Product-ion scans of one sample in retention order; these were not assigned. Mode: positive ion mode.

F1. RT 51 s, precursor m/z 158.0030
(125.0031 | 1.00),(136.0015 | 0.47),(97.0085 | 0.36),(117.9912 | 0.35),(106.9927 | 0.26),(55.9355 | 0.09),(146.9619 | 0.07),(78.9980 | 0.05),(58.9545 | 0.05),(128.9514 | 0.05),(153.9563 | 0.04),(102.0922 | 0.03),(135.9460 | 0.03),(117.9602 | 0.03),(115.9649 | 0.03),(99.9807 | 0.02),(90.9486 | 0.02),(133.9752 | 0.02),(97.0657 | 0.02),(125.9617 | 0.02)

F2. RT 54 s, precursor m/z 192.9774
(128.0199 | 1.00),(129.0210 | 0.34),(146.0304 | 0.29),(100.0253 | 0.20),(130.0172 | 0.14),(105.0041 | 0.12),(147.0315 | 0.10),(118.0357 | 0.09),(192.9779 | 0.09),(110.0094 | 0.07),(86.9936 | 0.05),(101.0260 | 0.05),(148.0276 | 0.04),(123.0146 | 0.04),(82.0148 | 0.03),(106.0048 | 0.03),(119.0366 | 0.03),(102.0229 | 0.02),(111.0102 | 0.02)

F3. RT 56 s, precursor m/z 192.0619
(128.0199 | 1.00),(146.0303 | 0.29),(100.0253 | 0.16),(129.0209 | 0.09),(105.0041 | 0.09),(118.0357 | 0.08),(110.0094 | 0.07),(86.9935 | 0.04),(147.0314 | 0.03),(82.0147 | 0.03),(123.0146 | 0.02)

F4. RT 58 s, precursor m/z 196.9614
(90.9777 | 1.00),(128.0200 | 0.37),(146.0305 | 0.13),(85.0295 | 0.04),(196.9622 | 0.04),(100.0253 | 0.04),(105.0042 | 0.03),(131.9752 | 0.02)

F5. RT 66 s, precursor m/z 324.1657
(324.1656 | 1.00),(306.1559 | 0.63),(130.0870 | 0.62),(292.1400 | 0.45),(74.0612 | 0.31),(146.0818 | 0.31),(87.0451 | 0.23),(58.0663 | 0.22),(160.0975 | 0.22),(85.0295 | 0.21),(98.0610 | 0.17),(274.1295 | 0.16),(88.0767 | 0.16),(116.0714 | 0.15),(84.0454 | 0.14),(97.0294 | 0.13),(144.1027 | 0.13),(288.1451 | 0.12),(99.0450 | 0.11),(131.0711 | 0.11),(127.0400 | 0.10),(101.0606 | 0.09),(113.0606 | 0.09),(118.0871 | 0.09),(71.0503 | 0.09),(115.0398 | 0.08),(307.1582 | 0.08),(128.0713 | 0.08)

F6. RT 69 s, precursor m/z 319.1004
(319.1005 | 1.00),(301.1198 | 0.04),(111.0450 | 0.03),(128.0710 | 0.03),(83.0502 | 0.03),(58.0663 | 0.03),(287.0748 | 0.03),(98.0610 | 0.02),(187.0588 | 0.02),(84.0456 | 0.02),(85.0294 | 0.02),(116.0715 | 0.02),(112.0766 | 0.02),(72.0819 | 0.02),(126.0557 | 0.02),(70.0663 | 0.02),(86.0975 | 0.02),(245.1124 | 0.02),(102.0559 | 0.02),(301.0887 | 0.02),(287.1238 | 0.02),(60.0456 | 0.02),(74.0612 | 0.02),(86.0611 | 0.02),(99.0451 | 0.01),(110.0610 | 0.01),(129.0551 | 0.01),(168.0657 | 0.01)

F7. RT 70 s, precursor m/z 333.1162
(128.0713 | 1.00),(83.0503 | 0.91),(230.1273 | 0.90),(111.0449 | 0.74),(186.1009 | 0.72),(315.1588 | 0.68),(301.1404 | 0.62),(85.0294 | 0.59),(255.0985 | 0.56),(84.0456 | 0.55),(86.0975 | 0.55),(110.0610 | 0.53),(160.0977 | 0.52),(126.0557 | 0.50),(187.0587 | 0.49),(98.0611 | 0.46),(138.0556 | 0.46),(112.0766 | 0.46),(274.1160 | 0.46),(152.0713 | 0.46),(231.1346 | 0.44),(300.0959 | 0.44),(70.0664 | 0.43),(84.0819 | 0.40),(60.0456 | 0.39),(129.0552 | 0.39),(72.0819 | 0.36),(170.0821 | 0.35)

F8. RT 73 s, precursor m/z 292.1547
(292.1564 | 1.00),(85.0295 | 0.06),(249.1243 | 0.05),(275.1412 | 0.05),(116.0716 | 0.04),(99.0450 | 0.04),(130.0870 | 0.04),(84.0454 | 0.04),(126.0555 | 0.04),(274.1460 | 0.03),(87.0452 | 0.03),(111.0449 | 0.03),(74.0611 | 0.03),(88.0768 | 0.03),(71.0503 | 0.03),(60.0456 | 0.03),(98.0610 | 0.03),(275.1043 | 0.03),(110.0609 | 0.03),(83.0502 | 0.03),(58.0664 | 0.03),(231.1158 | 0.03),(97.0296 | 0.02),(102.0558 | 0.02),(129.0554 | 0.02),(146.0821 | 0.02),(95.0500 | 0.02),(72.0820 | 0.02)

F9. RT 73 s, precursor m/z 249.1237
(249.1235 | 1.00),(187.1238 | 0.07),(231.1152 | 0.06),(126.0557 | 0.05),(87.0452 | 0.04),(212.0081 | 0.04),(138.0557 | 0.04),(84.0455 | 0.04),(85.0294 | 0.03),(111.0449 | 0.03),(193.9978 | 0.03),(218.1031 | 0.02),(58.0663 | 0.02),(231.1523 | 0.02),(232.1002 | 0.02),(83.0503 | 0.02),(158.0950 | 0.02),(144.0663 | 0.02),(158.1179 | 0.02),(75.0452 | 0.02),(98.0610 | 0.02),(158.0814 | 0.02),(232.1377 | 0.02),(69.0347 | 0.02),(57.0347 | 0.02),(128.0713 | 0.02),(202.0871 | 0.02),(200.0926 | 0.02)

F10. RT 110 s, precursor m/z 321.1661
(303.1578 | 1.00),(194.0824 | 0.83),(235.1092 | 0.70),(134.0608 | 0.68),(60.0457 | 0.67),(289.1414 | 0.61),(193.0983 | 0.61),(84.0456 | 0.59),(152.0714 | 0.56),(128.0714 | 0.54),(110.0612 | 0.54),(74.0613 | 0.53),(85.0296 | 0.51),(138.0556 | 0.51),(262.1308 | 0.49),(86.0612 | 0.49),(126.0558 | 0.47),(253.1201 | 0.47),(135.0453 | 0.46),(168.0665 | 0.46),(271.1302 | 0.45),(290.1613 | 0.44),(160.0980 | 0.44),(146.0818 | 0.41),(98.0612 | 0.40),(212.0930 | 0.40),(285.1470 | 0.39),(111.0452 | 0.36)

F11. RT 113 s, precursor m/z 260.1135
(260.1129 | 1.00),(214.1085 | 0.33),(152.0716 | 0.25),(182.0824 | 0.17),(86.0976 | 0.16),(224.0928 | 0.13),(154.0872 | 0.13),(200.0928 | 0.11),(84.0820 | 0.11),(84.0456 | 0.10),(160.0978 | 0.10),(72.0821 | 0.09),(130.0873 | 0.08),(244.1063 | 0.08),(242.1027 | 0.08),(74.0613 | 0.08),(126.0559 | 0.08),(201.1129 | 0.07),(110.0611 | 0.07),(98.0612 | 0.07),(186.0775 | 0.07),(122.0609 | 0.07),(86.0614 | 0.07),(102.0560 | 0.07),(70.0664 | 0.07),(140.0715 | 0.07),(164.0715 | 0.07),(111.0450 | 0.07)

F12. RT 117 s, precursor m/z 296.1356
(296.1383 | 1.00),(279.0999 | 0.05),(251.1053 | 0.04),(279.1359 | 0.03),(85.0298 | 0.03),(248.1145 | 0.03),(278.1068 | 0.03),(111.0448 | 0.03),(99.0454 | 0.03),(88.0407 | 0.03),(97.0294 | 0.03),(277.1200 | 0.03),(83.0503 | 0.03),(127.0402 | 0.02),(264.1091 | 0.02),(152.0716 | 0.02),(233.0936 | 0.02),(148.0436 | 0.02),(84.0819 | 0.02),(126.0557 | 0.02),(110.0610 | 0.02),(136.0768 | 0.02),(84.0454 | 0.02),(70.0663 | 0.02),(129.1030 | 0.02),(69.0346 | 0.02),(251.1410 | 0.02),(86.0976 | 0.02)

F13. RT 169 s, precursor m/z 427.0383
(427.0395 | 1.00),(269.1152 | 0.60),(271.1308 | 0.26),(299.1258 | 0.08),(270.1181 | 0.05),(285.1096 | 0.05),(212.0567 | 0.04),(300.1326 | 0.04),(213.0892 | 0.04),(223.1095 | 0.03),(241.1204 | 0.03),(409.1193 | 0.03),(244.0822 | 0.03),(239.1047 | 0.03),(257.0793 | 0.03),(253.1200 | 0.03),(126.0560 | 0.03),(223.0743 | 0.03),(283.1315 | 0.03),(197.0581 | 0.02),(272.1342 | 0.02),(138.0561 | 0.02),(237.0889 | 0.02),(70.0666 | 0.02),(251.1047 | 0.02),(391.1084 | 0.02),(136.0629 | 0.02),(363.1190 | 0.02)

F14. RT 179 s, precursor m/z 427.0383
(427.0398 | 1.00),(269.1154 | 0.58),(271.1310 | 0.27),(299.1261 | 0.07),(270.1187 | 0.05),(212.0569 | 0.04),(285.1095 | 0.04),(409.1221 | 0.04),(213.0893 | 0.04),(241.1199 | 0.04),(197.0572 | 0.03),(300.1331 | 0.03),(244.0827 | 0.03),(239.1053 | 0.03),(126.0564 | 0.03),(223.1089 | 0.03),(257.0790 | 0.03),(272.1349 | 0.03),(223.0742 | 0.03),(253.1205 | 0.03),(138.0563 | 0.03),(70.0665 | 0.03),(283.1310 | 0.03),(168.0667 | 0.03),(251.1052 | 0.02),(391.1083 | 0.02),(363.1176 | 0.02),(140.0719 | 0.02)

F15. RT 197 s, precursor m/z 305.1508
(259.1461 | 1.00),(287.1046 | 0.30),(287.1408 | 0.26),(71.0505 | 0.21),(261.1252 | 0.14),(99.0453 | 0.12),(288.1288 | 0.11),(74.0614 | 0.11),(259.1096 | 0.10),(243.1144 | 0.10),(86.0977 | 0.10),(273.1249 | 0.10),(111.0452 | 0.09),(84.0459 | 0.09),(288.0945 | 0.08),(95.0503 | 0.08),(101.0609 | 0.08),(173.1302 | 0.08),(109.0661 | 0.07),(124.0768 | 0.07),(138.0562 | 0.07),(126.0560 | 0.07),(246.1135 | 0.07),(216.1037 | 0.07),(202.0876 | 0.07),(122.0613 | 0.07),(120.0823 | 0.07),(136.0769 | 0.07)

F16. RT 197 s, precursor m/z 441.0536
(441.0550 | 1.00),(283.1310 | 0.58),(285.1465 | 0.31),(313.1416 | 0.10),(284.1342 | 0.06),(299.1258 | 0.06),(211.0729 | 0.05),(223.1094 | 0.05),(253.1202 | 0.04),(226.0724 | 0.04),(237.0888 | 0.04),(314.1479 | 0.04),(258.0986 | 0.03),(271.0948 | 0.03),(286.1501 | 0.03),(227.1046 | 0.03),(267.1360 | 0.03),(297.1465 | 0.03),(239.1040 | 0.03),(168.0668 | 0.03),(241.1199 | 0.03),(265.1204 | 0.03),(251.1049 | 0.03),(268.1075 | 0.02),(237.1248 | 0.02),(226.0962 | 0.02),(140.0717 | 0.02),(213.0889 | 0.02)

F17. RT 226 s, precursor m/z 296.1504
(250.1456 | 1.00),(72.0822 | 0.55),(136.0768 | 0.41),(165.0922 | 0.40),(196.0982 | 0.39),(149.0973 | 0.37),(278.1414 | 0.36),(278.1049 | 0.33),(192.1030 | 0.30),(279.1370 | 0.28),(251.1442 | 0.27),(208.1347 | 0.26),(238.1089 | 0.25),(162.1038 | 0.25),(124.0769 | 0.25),(191.1074 | 0.24),(179.0713 | 0.24),(250.1096 | 0.24),(120.0820 | 0.23),(138.0923 | 0.23),(221.0950 | 0.22),(277.1211 | 0.21),(277.1567 | 0.21),(74.0250 | 0.20),(222.1501 | 0.19),(105.0711 | 0.17),(234.1140 | 0.17),(178.0876 | 0.15)

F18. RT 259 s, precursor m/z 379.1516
(379.1508 | 1.00),(361.1397 | 0.47),(347.1257 | 0.33),(120.0819 | 0.30),(362.1277 | 0.29),(361.1776 | 0.26),(333.1427 | 0.26),(319.1298 | 0.24),(347.1628 | 0.23),(362.1635 | 0.21),(109.0659 | 0.20),(334.1321 | 0.20),(227.1072 | 0.20),(301.1161 | 0.20),(315.1268 | 0.20),(360.1511 | 0.19),(213.0928 | 0.19),(86.0977 | 0.19),(201.0919 | 0.19),(124.0768 | 0.19),(83.0504 | 0.19),(316.1211 | 0.18),(180.1028 | 0.17),(273.1167 | 0.16),(95.0504 | 0.16),(185.0972 | 0.16),(287.1335 | 0.16),(302.1055 | 0.16)

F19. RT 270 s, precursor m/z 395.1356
(120.0820 | 1.00),(377.1313 | 0.86),(377.1717 | 0.83),(331.1222 | 0.72),(363.1194 | 0.69),(378.1636 | 0.61),(363.1574 | 0.58),(317.1088 | 0.58),(349.1359 | 0.53),(378.1218 | 0.53),(243.1024 | 0.52),(215.1073 | 0.51),(359.1165 | 0.50),(83.0505 | 0.49),(285.1150 | 0.47),(227.1082 | 0.46),(289.1121 | 0.46),(180.1033 | 0.45),(109.0662 | 0.45),(86.0978 | 0.45),(201.0929 | 0.43),(72.0822 | 0.43),(173.0972 | 0.42),(185.0974 | 0.41),(271.0996 | 0.41),(136.0768 | 0.41),(187.0767 | 0.41),(176.0932 | 0.39)

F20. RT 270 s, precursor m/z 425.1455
(407.1365 | 1.00),(361.1328 | 0.83),(351.1569 | 0.78),(407.1835 | 0.69),(393.1259 | 0.68),(255.1029 | 0.65),(213.0928 | 0.61),(329.1048 | 0.61),(109.0661 | 0.60),(83.0505 | 0.60),(173.0971 | 0.57),(389.1232 | 0.56),(215.1078 | 0.55),(99.0453 | 0.55),(201.0921 | 0.55),(347.1198 | 0.55),(95.0504 | 0.54),(379.1450 | 0.54),(227.1089 | 0.53),(248.1295 | 0.52),(111.0454 | 0.50),(241.0867 | 0.50),(70.0665 | 0.49),(189.0919 | 0.48),(283.0987 | 0.48),(257.1194 | 0.48),(375.1133 | 0.47),(343.1202 | 0.46)

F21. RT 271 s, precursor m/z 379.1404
(361.1383 | 1.00),(347.1257 | 0.88),(362.1269 | 0.71),(333.1403 | 0.69),(361.1776 | 0.62),(319.1277 | 0.59),(315.1275 | 0.56),(70.0665 | 0.54),(347.1631 | 0.53),(301.1142 | 0.51),(83.0505 | 0.48),(86.0977 | 0.45),(255.1037 | 0.45),(227.1081 | 0.43),(109.0660 | 0.42),(213.0925 | 0.41),(287.1330 | 0.40),(362.1646 | 0.39),(173.0971 | 0.39),(124.0769 | 0.38),(273.1166 | 0.38),(241.1235 | 0.38),(157.1022 | 0.38),(120.0822 | 0.38),(95.0505 | 0.38),(274.1109 | 0.37),(343.1221 | 0.36),(215.1077 | 0.36)

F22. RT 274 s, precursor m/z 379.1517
(379.1506 | 1.00),(347.1256 | 0.52),(361.1380 | 0.44),(361.1769 | 0.30),(362.1275 | 0.30),(333.1413 | 0.29),(319.1280 | 0.29),(362.1641 | 0.26),(227.1086 | 0.26),(315.1271 | 0.25),(301.1144 | 0.23),(347.1634 | 0.22),(101.0609 | 0.21),(213.0928 | 0.20),(199.1132 | 0.20),(201.0923 | 0.20),(343.1228 | 0.20),(95.0505 | 0.20),(86.0977 | 0.20),(120.0820 | 0.19),(109.0662 | 0.19),(316.1214 | 0.19),(273.1159 | 0.18),(255.1020 | 0.18),(348.1514 | 0.18),(99.0454 | 0.18),(83.0506 | 0.18),(287.1319 | 0.18)

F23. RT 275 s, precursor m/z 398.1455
(117.0559 | 1.00),(380.1331 | 0.67),(363.1472 | 0.53),(366.1177 | 0.53),(320.1166 | 0.51),(335.1159 | 0.50),(381.1668 | 0.49),(231.1026 | 0.49),(95.0505 | 0.46),(215.1083 | 0.46),(109.0660 | 0.46),(201.0923 | 0.46),(203.1083 | 0.45),(189.0920 | 0.44),(334.1331 | 0.43),(229.0878 | 0.43),(83.0505 | 0.43),(257.1194 | 0.43),(185.0974 | 0.42),(59.0506 | 0.42),(317.1412 | 0.41),(381.1222 | 0.41),(89.0611 | 0.41),(275.0945 | 0.41),(157.1025 | 0.41),(348.1088 | 0.40),(173.0976 | 0.40),(205.0862 | 0.40)

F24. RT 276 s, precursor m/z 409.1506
(391.1467 | 1.00),(377.1353 | 0.64),(392.1317 | 0.58),(120.0821 | 0.56),(345.1386 | 0.56),(332.1165 | 0.51),(349.1391 | 0.50),(331.1273 | 0.49),(136.0768 | 0.46),(363.1524 | 0.46),(86.0978 | 0.45),(257.1183 | 0.45),(285.1152 | 0.43),(243.1031 | 0.38),(215.1079 | 0.38),(213.0929 | 0.37),(124.0770 | 0.37),(111.0454 | 0.36),(152.0719 | 0.36),(364.1407 | 0.36),(227.1090 | 0.36),(109.0661 | 0.35),(83.0505 | 0.34),(373.1306 | 0.34),(304.1217 | 0.33),(135.0817 | 0.33),(359.1234 | 0.33),(392.1820 | 0.32)

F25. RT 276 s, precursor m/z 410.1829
(392.1303 | 1.00),(393.1638 | 0.96),(95.0505 | 0.86),(393.1237 | 0.79),(215.1084 | 0.74),(391.1486 | 0.70),(136.0766 | 0.70),(227.1087 | 0.69),(120.0821 | 0.68),(243.1027 | 0.68),(347.1166 | 0.67),(83.0505 | 0.67),(213.0922 | 0.66),(332.1158 | 0.65),(109.0661 | 0.63),(378.1173 | 0.62),(231.1019 | 0.60),(377.1353 | 0.59),(203.1070 | 0.59),(375.1514 | 0.59),(175.0765 | 0.58),(257.1193 | 0.58),(201.0923 | 0.58),(69.0349 | 0.58),(285.1148 | 0.58),(347.1544 | 0.58),(119.0869 | 0.57),(346.1335 | 0.57)

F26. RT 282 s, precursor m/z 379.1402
(347.1635 | 1.00),(347.1251 | 0.91),(361.1376 | 0.79),(315.1285 | 0.53),(120.0819 | 0.52),(361.1782 | 0.49),(319.1277 | 0.49),(333.1411 | 0.48),(86.0978 | 0.45),(362.1641 | 0.44),(109.0660 | 0.39),(201.0916 | 0.39),(362.1264 | 0.38),(301.1150 | 0.37),(173.0969 | 0.36),(280.2286 | 0.36),(273.1161 | 0.36),(180.1030 | 0.36),(318.1733 | 0.36),(164.0715 | 0.35),(227.1078 | 0.35),(287.1325 | 0.34),(171.1181 | 0.33),(255.1019 | 0.33),(213.0923 | 0.32),(157.1023 | 0.32),(95.0505 | 0.32),(211.1139 | 0.31)

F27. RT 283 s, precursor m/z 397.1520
(379.1451 | 1.00),(365.1356 | 0.69),(380.1328 | 0.68),(361.1318 | 0.64),(320.1162 | 0.60),(319.1250 | 0.57),(333.1371 | 0.55),(273.1149 | 0.54),(173.0971 | 0.53),(201.0922 | 0.53),(231.1024 | 0.51),(347.1229 | 0.50),(227.1082 | 0.49),(83.0505 | 0.49),(245.1185 | 0.48),(95.0504 | 0.47),(315.1256 | 0.47),(229.1240 | 0.46),(109.0660 | 0.45),(215.1082 | 0.45),(348.1107 | 0.44),(189.0923 | 0.44),(159.0813 | 0.43),(351.1511 | 0.43),(187.0767 | 0.43),(213.0930 | 0.43),(99.0454 | 0.43),(203.1078 | 0.42)

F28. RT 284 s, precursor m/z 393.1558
(361.1415 | 1.00),(375.1546 | 0.88),(376.1409 | 0.69),(375.0630 | 0.54),(329.1424 | 0.51),(227.1079 | 0.45),(315.1292 | 0.45),(333.1431 | 0.43),(347.1595 | 0.42),(95.0504 | 0.40),(213.0923 | 0.40),(83.0506 | 0.39),(287.1318 | 0.39),(241.1245 | 0.39),(185.0974 | 0.38),(215.1073 | 0.38),(269.1182 | 0.38),(301.1137 | 0.37),(109.0661 | 0.36),(169.1021 | 0.36),(159.0816 | 0.36),(107.0868 | 0.35),(157.1020 | 0.35),(348.1483 | 0.34),(175.0766 | 0.34),(173.0974 | 0.33),(119.0868 | 0.33),(199.1132 | 0.33)

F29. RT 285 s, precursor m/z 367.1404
(335.1267 | 1.00),(349.1385 | 0.92),(350.1280 | 0.57),(303.1279 | 0.55),(201.0921 | 0.47),(215.1080 | 0.46),(173.0971 | 0.45),(290.1059 | 0.43),(321.1391 | 0.42),(243.1028 | 0.42),(307.1281 | 0.42),(289.1142 | 0.40),(350.1636 | 0.39),(187.1131 | 0.37),(331.1221 | 0.37),(335.1639 | 0.36),(317.1143 | 0.36),(189.0919 | 0.33),(147.0816 | 0.33),(261.1160 | 0.33),(159.0816 | 0.33),(83.0505 | 0.32),(175.0765 | 0.32),(109.0661 | 0.31),(199.1131 | 0.31),(157.1022 | 0.31),(322.1336 | 0.31),(275.1320 | 0.31)

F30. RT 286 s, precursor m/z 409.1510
(391.1461 | 1.00),(377.1340 | 0.75),(86.0978 | 0.68),(345.1381 | 0.58),(392.1303 | 0.58),(120.0821 | 0.54),(349.1385 | 0.53),(363.1501 | 0.52),(331.1248 | 0.51),(243.1028 | 0.48),(109.0660 | 0.47),(83.0505 | 0.47),(285.1154 | 0.47),(201.0923 | 0.47),(373.1293 | 0.47),(215.1080 | 0.45),(115.0764 | 0.44),(95.0505 | 0.44),(199.1135 | 0.41),(136.0767 | 0.40),(303.1275 | 0.39),(332.1173 | 0.39),(359.1217 | 0.39),(327.1256 | 0.38),(346.1327 | 0.37),(239.1089 | 0.37),(313.1106 | 0.37),(257.1195 | 0.36)

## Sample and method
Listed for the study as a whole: Synechococcus, environmental samples
Acquired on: Q Exactive
Material: marine DOM
Method: Pos mode, MS2
Title: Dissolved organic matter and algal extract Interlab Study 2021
